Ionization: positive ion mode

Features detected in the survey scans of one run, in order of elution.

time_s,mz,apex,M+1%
922,137.969,1.5e1,-
922,112.092,1.0e1,-
922,519.466,6.1e0,-
922,580.573,2.1e1,-
922,618.600,2.0e1,-
922,657.606,6.1e0,-
923,102.090,1.2e1,-
923,564.556,3.7e1,-
923,540.560,2.8e1,-
923,537.531,1.6e1,-
923,103.957,1.4e1,-
923,670.615,8.0e0,-
924,648.642,2.5e1,-
924,241.893,2.4e1,-
924,575.534,1.3e1,-
924,544.476,1.0e1,-
924,246.878,1.0e1,-
924,928.241,8.8e0,-
924,153.962,8.6e0,-
924,105.955,8.1e0,-
924,495.496,5.5e0,-
924,626.554,5.5e0,-
924,301.141,5.1e0,-
924,692.654,2.1e1,-
924,154.965,1.0e1,-
924,639.618,8.1e0,-
925,141.954,2.1e1,-
925,313.917,1.5e1,-
925,549.533,1.5e1,-
925,102.507,1.3e1,-
925,272.882,1.0e1,-
925,453.785,3.2e1,-
925,338.347,2.9e1,-
925,646.625,2.5e1,-
925,482.467,1.6e1,-
926,536.532,3.3e1,-
926,138.978,3.1e1,-
926,608.623,2.2e1,-
926,567.580,1.8e1,-
926,103.961,1.5e1,-
926,660.659,1.4e1,-
926,546.518,2.1e1,-
926,273.176,1.0e1,-
927,590.572,2.7e1,-
927,171.151,6.0e0,-
927,526.539,2.8e1,-
927,522.504,2.2e1,-
927,640.652,1.3e1,-
927,541.208,6.1e0,-
928,145.957,3.0e1,-
928,510.509,2.5e1,-
928,582.590,2.4e1,-
928,244.889,1.9e1,-
928,356.834,8.1e0,-
928,454.439,6.1e0,-
929,592.596,3.5e1,-
929,548.516,3.4e1,-
929,580.583,2.7e1,-
929,634.630,2.3e1,-
929,523.515,1.8e1,-
929,579.561,1.7e1,-
929,572.510,1.5e1,-
929,509.504,1.2e1,-
929,112.966,1.0e1,-
929,594.608,3.3e1,-
929,636.657,2.4e1,-
929,520.487,2.1e1,-
929,498.501,1.9e1,-
929,507.469,8.1e0,-
930,550.537,3.6e1,-
930,552.539,3.5e1,-
930,100.961,2.0e1,-
930,588.551,1.8e1,-
930,630.599,1.6e1,-
930,229.150,7.1e0,-
931,552.558,3.7e1,-
931,536.515,3.5e1,-
931,578.564,3.3e1,-
931,142.994,3.0e1,-
931,632.623,2.6e1,-
931,652.683,1.7e1,-
931,541.546,1.5e1,-
931,105.954,9.2e0,-
931,505.461,7.1e0,-
931,554.563,2.6e1,-
931,508.491,2.5e1,-
931,574.528,2.3e1,-
932,576.545,3.4e1,-
932,125.971,1.1e1,-
932,494.486,1.1e1,-
932,674.661,2.2e1,-
932,595.608,2.0e1,-
932,651.663,1.0e1,-
932,521.502,1.0e1,-
932,391.819,8.4e0,-
933,634.634,2.9e1,-
933,101.012,2.7e1,-
933,620.609,2.2e1,-
933,241.888,2.0e1,-
933,927.240,1.6e1,75
